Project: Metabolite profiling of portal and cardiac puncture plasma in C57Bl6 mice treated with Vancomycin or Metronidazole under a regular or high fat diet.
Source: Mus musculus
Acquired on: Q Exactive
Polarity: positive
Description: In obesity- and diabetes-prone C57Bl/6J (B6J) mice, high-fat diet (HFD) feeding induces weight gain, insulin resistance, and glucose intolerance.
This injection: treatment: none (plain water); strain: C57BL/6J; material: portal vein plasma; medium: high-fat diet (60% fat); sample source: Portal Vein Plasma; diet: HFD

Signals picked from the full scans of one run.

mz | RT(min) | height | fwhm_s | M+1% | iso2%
144.981 | 5.02 | 4.9e5 | 5 | - | -
630.545 | 5.03 | 4.4e5 | 4 | - | -
623.498 | 5.03 | 3.7e5 | 2 | - | -
613.513 | 5.03 | 2.2e5 | 1 | - | -
360.162 | 5.03 | 1.7e5 | 3 | - | -
532.367 | 5.03 | 2.6e5 | 2 | - | -
580.914 | 5.03 | 2.4e5 | 3 | - | -
617.174 | 5.03 | 2.0e5 | 2 | - | -
154.062 | 5.03 | 1.9e5 | 5 | - | -
551.392 | 5.04 | 3.8e5 | 4 | - | -
227.149 | 5.04 | 2.5e5 | 2 | - | -
533.323 | 5.04 | 2.2e5 | 2 | - | -
599.499 | 5.04 | 2.3e6 | 3 | 40 | -
580.412 | 5.05 | 2.7e5 | 3 | - | -
660.465 | 5.07 | 3.8e5 | 7 | 76 | -
100.075 | 5.07 | 2.8e5 | 3 | - | -
149.022 | 5.07 | 1.8e5 | 2 | - | -
152.056 | 5.07 | 3.6e5 | 4 | - | -
601.515 | 5.07 | 9.9e5 | 3 | 42 | -
275.991 | 5.07 | 2.3e5 | 3 | - | -
493.350 | 5.08 | 3.9e5 | 7 | - | -
474.324 | 5.08 | 3.6e5 | 5 | - | -
551.894 | 5.08 | 2.5e5 | 4 | 54 | -
606.548 | 5.08 | 1.7e5 | 2 | - | -
466.173 | 5.08 | 1.7e5 | 2 | - | -
81.025 | 5.08 | 1.1e6 | 2 | - | -
740.520 | 5.08 | 2.3e5 | 2 | - | -
196.125 | 5.08 | 2.0e5 | 3 | - | -
268.102 | 5.09 | 1.6e6 | 5 | 13 | -
522.371 | 5.09 | 4.0e5 | 6 | 61 | -
631.445 | 5.10 | 6.0e5 | 7 | 75 | -
577.515 | 5.10 | 3.5e5 | 3 | - | -
301.137 | 5.10 | 2.5e5 | 4 | - | -
575.499 | 5.11 | 1.5e6 | 3 | 44 | -
464.329 | 5.11 | 2.0e5 | 1 | - | -
578.518 | 5.11 | 1.8e5 | 2 | - | -
602.926 | 5.11 | 5.0e5 | 7 | 40 | -
202.052 | 5.11 | 3.7e5 | 5 | - | -
172.096 | 5.11 | 2.7e5 | 8 | - | -
632.448 | 5.11 | 2.0e5 | 3 | - | -
190.106 | 5.12 | 2.6e5 | 5 | - | -
226.127 | 5.12 | 2.5e5 | 5 | - | -
81.025 | 5.12 | 8.6e5 | 3 | - | -
602.425 | 5.13 | 7.0e5 | 8 | 29 | -
115.122 | 5.13 | 2.6e5 | 4 | - | -
493.851 | 5.13 | 2.1e5 | 2 | - | -
391.098 | 5.13 | 9.9e5 | 4 | 15 | -
307.024 | 5.14 | 6.1e5 | 6 | - | -
390.102 | 5.14 | 2.5e5 | 6 | - | -
740.519 | 5.14 | 2.2e5 | 2 | - | -
239.147 | 5.15 | 1.4e6 | 23 | 14 | -
573.404 | 5.15 | 7.4e5 | 7 | - | -
416.282 | 5.16 | 5.1e5 | 7 | - | -
495.072 | 5.16 | 1.8e5 | 5 | - | -
74.096 | 5.16 | 1.9e6 | 7 | - | -
263.072 | 5.16 | 7.6e5 | 11 | - | -
711.498 | 5.16 | 2.8e5 | 6 | - | -
464.329 | 5.16 | 2.2e5 | 5 | - | -
114.091 | 5.16 | 1.9e5 | 6 | - | -
358.241 | 5.17 | 3.3e5 | 6 | 32 | -
195.122 | 5.17 | 1.6e6 | 69 | - | -
283.173 | 5.17 | 9.7e5 | 8 | - | -
573.905 | 5.17 | 4.8e5 | 8 | - | -
122.096 | 5.17 | 2.4e5 | 10 | - | -
328.230 | 5.18 | 4.3e5 | 8 | - | -
301.203 | 5.18 | 3.1e5 | 6 | - | -
140.999 | 5.18 | 4.4e5 | 15 | - | -
284.204 | 5.18 | 3.9e5 | 21 | - | -
305.155 | 5.18 | 1.9e5 | 5 | - | -
298.112 | 5.19 | 1.0e6 | 6 | - | -
300.199 | 5.19 | 2.2e6 | 8 | - | -
544.384 | 5.19 | 6.5e5 | 7 | 63 | -
682.477 | 5.19 | 4.6e5 | 8 | 87 | -
320.094 | 5.19 | 3.1e5 | 5 | - | -
711.999 | 5.19 | 2.4e5 | 6 | - | -
653.458 | 5.20 | 6.4e5 | 8 | 75 | -
412.251 | 5.20 | 1.8e5 | 7 | - | -
80.020 | 5.20 | 2.3e6 | 4 | - | -
166.071 | 5.20 | 3.8e5 | 6 | - | -
79.030 | 5.20 | 1.9e5 | 4 | - | -
280.148 | 5.21 | 6.8e5 | 7 | 12 | -
81.025 | 5.21 | 6.7e5 | 4 | - | -
514.368 | 5.22 | 2.5e5 | 5 | 82 | -
435.308 | 5.22 | 1.7e5 | 3 | - | -
490.326 | 5.22 | 2.2e5 | 3 | 45 | -
654.461 | 5.23 | 2.1e5 | 7 | - | -
103.050 | 5.23 | 2.6e5 | 8 | - | -
256.174 | 5.24 | 5.6e5 | 22 | - | -
273.046 | 5.24 | 4.9e5 | 7 | - | -
85.039 | 5.24 | 2.9e5 | 20 | - | -
515.865 | 5.24 | 1.9e5 | 8 | - | -
74.096 | 5.24 | 2.2e6 | 7 | - | -
217.103 | 5.24 | 1.8e5 | 17 | - | -
260.073 | 5.25 | 8.4e5 | 8 | - | -
624.437 | 5.25 | 7.9e5 | 8 | 64 | -
240.179 | 5.25 | 3.7e5 | 55 | 18 | -
238.092 | 5.25 | 3.5e5 | 5 | - | -
734.013 | 5.25 | 2.6e5 | 6 | - | -
402.267 | 5.25 | 2.2e5 | 6 | - | -
143.153 | 5.25 | 3.4e5 | 26 | - | -
130.060 | 5.26 | 4.1e5 | 27 | - | -
576.391 | 5.26 | 2.0e5 | 6 | 34 | -
515.363 | 5.27 | 3.4e5 | 9 | - | -
733.511 | 5.27 | 2.7e5 | 6 | 39 | -
596.420 | 5.28 | 2.1e5 | 8 | - | -
100.111 | 5.28 | 2.6e5 | 19 | - | -
704.992 | 5.30 | 3.8e5 | 6 | 44 | -
110.019 | 5.30 | 2.3e5 | 2 | - | -
172.955 | 5.30 | 2.1e5 | 5 | - | -
257.111 | 5.30 | 2.6e5 | 5 | 11 | -
704.491 | 5.31 | 4.3e5 | 8 | 40 | -
550.625 | 5.32 | 8.7e5 | 4 | 44 | 11
595.417 | 5.32 | 6.4e5 | 7 | 65 | -
81.025 | 5.32 | 4.0e5 | 1 | - | -
529.043 | 5.32 | 2.2e5 | 2 | - | -
83.060 | 5.32 | 1.0e6 | 39 | - | -
675.971 | 5.32 | 4.4e5 | 6 | 43 | -
518.350 | 5.32 | 3.3e5 | 6 | 23 | -
486.342 | 5.32 | 2.2e5 | 8 | 55 | -
277.087 | 5.32 | 2.0e5 | 7 | - | -
566.396 | 5.33 | 4.4e5 | 9 | - | -
522.594 | 5.33 | 2.0e5 | 4 | 52 | -
233.062 | 5.34 | 8.5e5 | 8 | - | -
114.091 | 5.34 | 2.2e5 | 51 | - | -
529.377 | 5.34 | 1.9e5 | 7 | - | -
566.898 | 5.36 | 2.8e5 | 8 | - | -
110.019 | 5.36 | 2.2e5 | 3 | - | -
80.020 | 5.37 | 1.4e6 | 2 | - | -
675.470 | 5.37 | 5.3e5 | 7 | - | -
755.523 | 5.37 | 2.0e5 | 7 | - | -
211.043 | 5.38 | 2.6e5 | 11 | - | -
472.272 | 5.38 | 1.7e5 | 8 | 28 | -
98.984 | 5.38 | 1.7e5 | 3 | - | -
190.049 | 5.39 | 1.0e6 | 3 | 12 | -
460.308 | 5.39 | 3.3e5 | 7 | - | -
509.696 | 5.39 | 2.9e5 | 7 | 74 | -
74.096 | 5.39 | 2.4e6 | 16 | - | -
196.153 | 5.39 | 3.4e5 | 20 | - | -
457.321 | 5.39 | 2.4e5 | 5 | 48 | -
222.078 | 5.39 | 1.9e5 | 6 | - | -
512.340 | 5.39 | 1.9e5 | 3 | 66 | -
80.020 | 5.40 | 1.2e6 | 1 | - | -
646.450 | 5.40 | 5.6e5 | 8 | 42 | -
220.062 | 5.40 | 3.9e5 | 7 | - | -
130.049 | 5.40 | 2.7e5 | 15 | - | -
296.043 | 5.40 | 2.7e5 | 17 | - | -
727.006 | 5.40 | 2.7e5 | 7 | - | -
490.348 | 5.40 | 2.2e5 | 5 | 98 | -
173.077 | 5.40 | 2.1e5 | 16 | - | -
244.060 | 5.40 | 4.4e5 | 5 | - | -
223.987 | 5.40 | 2.7e5 | 56 | - | -
80.020 | 5.42 | 1.1e6 | 1 | - | -
646.952 | 5.42 | 4.2e5 | 8 | - | -
537.376 | 5.42 | 2.7e5 | 9 | 37 | -
79.018 | 5.42 | 9.1e5 | 3 | - | -
182.984 | 5.42 | 8.8e5 | 2 | 9 | 17
141.958 | 5.42 | 4.0e5 | 2 | - | -
110.019 | 5.42 | 2.0e5 | 3 | - | -
81.025 | 5.43 | 3.3e5 | 2 | - | -
223.964 | 5.43 | 2.2e5 | 5 | - | -
203.034 | 5.43 | 1.8e5 | 5 | - | -
158.026 | 5.44 | 1.2e6 | 74 | - | -
141.000 | 5.44 | 4.5e5 | 14 | 4 | -
726.504 | 5.44 | 3.3e5 | 8 | 35 | -
120.011 | 5.44 | 3.2e5 | 5 | - | -
144.008 | 5.44 | 2.1e5 | 4 | - | -
80.020 | 5.44 | 1.1e6 | 2 | - | -
544.053 | 5.44 | 2.0e5 | 6 | 62 | -
537.878 | 5.44 | 1.7e5 | 7 | - | -
219.009 | 5.45 | 4.1e5 | 5 | - | -
183.112 | 5.45 | 4.0e5 | 4 | - | -
244.077 | 5.45 | 2.3e6 | 5 | 9 | -
708.141 | 5.46 | 2.5e6 | 4 | 39 | 15
617.429 | 5.46 | 4.6e5 | 8 | 76 | -
697.483 | 5.46 | 4.3e5 | 8 | 79 | -
226.109 | 5.46 | 1.9e5 | 4 | - | -
181.052 | 5.46 | 4.9e5 | 6 | 4 | -
155.053 | 5.46 | 3.8e5 | 3 | - | -
248.062 | 5.46 | 3.5e5 | 5 | 15 | -
543.719 | 5.46 | 2.5e5 | 6 | - | -
451.154 | 5.47 | 2.0e5 | 2 | - | -
588.409 | 5.47 | 3.2e5 | 8 | 68 | -
204.085 | 5.47 | 6.5e5 | 15 | 13 | -
222.096 | 5.47 | 5.5e5 | 14 | - | -
774.536 | 5.49 | 1.4e6 | 3 | 47 | -
226.081 | 5.49 | 1.1e6 | 5 | - | -
80.024 | 5.49 | 2.4e6 | 1 | - | -
80.020 | 5.49 | 9.1e5 | 6 | - | -
151.096 | 5.49 | 7.5e5 | 69 | 8 | -
112.050 | 5.49 | 2.3e5 | 5 | - | -
524.705 | 5.50 | 2.5e5 | 5 | - | -
772.520 | 5.50 | 1.8e5 | 3 | 48 | -
80.024 | 5.51 | 2.2e6 | 1 | 13 | -
762.535 | 5.51 | 1.9e5 | 3 | 47 | -
402.267 | 5.51 | 2.3e5 | 6 | - | -
524.371 | 5.52 | 2.9e5 | 8 | - | -
668.463 | 5.52 | 4.4e5 | 9 | 74 | -
140.999 | 5.52 | 3.8e5 | 12 | - | -
83.168 | 5.52 | 1.7e5 | 3 | - | -
345.229 | 5.53 | 3.1e5 | 6 | 21 | -
